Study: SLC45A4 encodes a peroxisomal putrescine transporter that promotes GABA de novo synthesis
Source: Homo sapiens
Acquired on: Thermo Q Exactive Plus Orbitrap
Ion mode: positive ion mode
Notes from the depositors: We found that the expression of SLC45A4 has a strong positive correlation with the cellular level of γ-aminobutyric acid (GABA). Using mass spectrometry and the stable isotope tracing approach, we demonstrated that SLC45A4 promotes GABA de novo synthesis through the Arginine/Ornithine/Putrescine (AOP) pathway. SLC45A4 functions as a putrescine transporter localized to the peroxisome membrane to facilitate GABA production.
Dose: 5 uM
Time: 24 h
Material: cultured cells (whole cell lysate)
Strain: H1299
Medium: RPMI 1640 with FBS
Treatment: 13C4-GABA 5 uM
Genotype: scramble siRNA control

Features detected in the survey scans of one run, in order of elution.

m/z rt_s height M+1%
136.121 770 3.4e4 -
483.991 771 7.7e4 -
85.042 771 3.3e4 -
203.223 772 1.0e5 -
297.990 773 5.3e4 -
189.159 775 5.4e4 -
158.996 775 7.9e4 -
223.008 775 4.6e4 -
523.997 777 6.4e4 -
166.667 777 3.8e4 -
376.922 777 6.4e4 -
260.044 777 5.2e4 -
177.007 778 5.5e4 -
116.986 778 3.7e4 -
420.970 778 9.6e4 -
338.967 779 1.3e5 -
379.993 779 3.3e4 -
322.918 779 1.1e5 -
246.181 780 4.8e4 -
300.937 781 2.6e5 -
218.934 783 1.2e5 -
382.939 783 7.1e4 -
502.973 783 3.5e4 -
278.955 783 6.3e4 -
398.904 783 5.5e4 -
240.916 784 5.5e4 -
257.932 793 6.2e4 -
112.051 794 7.5e4 -
259.951 797 3.4e4 -
297.906 799 3.6e4 -
262.897 800 1.3e5 -
262.888 800 3.5e4 -
382.855 800 3.9e4 -
484.275 800 3.3e4 -
142.938 803 2.4e5 -
284.879 803 4.9e4 -
243.143 803 1.2e5 18
161.128 804 1.1e5 -
180.161 804 4.2e4 -
144.102 805 3.4e4 -
146.980 807 8.2e4 -
236.998 810 3.4e4 -
144.982 811 1.9e5 -
340.883 812 5.1e4 -
382.865 812 6.2e4 -
300.891 816 7.3e4 -
284.888 817 1.0e5 -
389.214 817 3.3e4 -
85.042 824 3.4e4 -
360.874 831 7.5e4 -
180.904 833 6.9e4 -
85.042 833 3.3e4 -
85.042 838 3.3e4 -
185.128 843 6.0e4 -
369.249 845 7.9e4 -
338.341 855 5.5e4 -
85.042 866 3.2e4 -
85.042 868 3.6e4 -
243.157 869 5.0e4 -
85.042 879 3.3e4 -
233.078 883 3.5e4 -
85.042 888 3.2e4 -
130.159 893 1.7e5 -
180.109 901 3.2e4 -
261.109 903 9.4e4 -
244.932 903 4.1e4 -
449.336 904 5.5e4 -
157.083 914 3.3e4 -
107.967 915 5.3e4 -
368.945 916 4.1e4 -
274.910 919 4.5e4 -
186.912 920 1.6e5 -
318.900 920 4.1e4 -
316.920 921 3.2e4 -
302.973 922 1.9e5 -
384.976 925 3.5e4 -
85.042 927 3.5e4 -
344.900 930 5.0e4 -
426.987 934 1.4e5 -
286.942 936 7.7e4 -
617.947 936 6.2e4 -
618.072 936 6.3e4 -
706.224 936 3.2e4 -
618.197 937 4.6e4 -
242.052 937 3.5e4 -
988.309 937 3.3e4 -
206.027 938 5.9e4 -
617.822 938 4.9e4 -
338.967 939 1.0e5 -
201.026 939 7.5e4 -
706.081 939 3.9e4 -
344.984 939 2.4e5 -
420.970 939 9.4e4 -
404.922 940 7.1e4 -
502.973 940 5.2e4 -
117.114 940 3.7e4 -
158.996 940 7.5e4 -
177.007 940 5.3e4 -
142.035 940 5.2e4 -
116.986 940 3.7e4 -
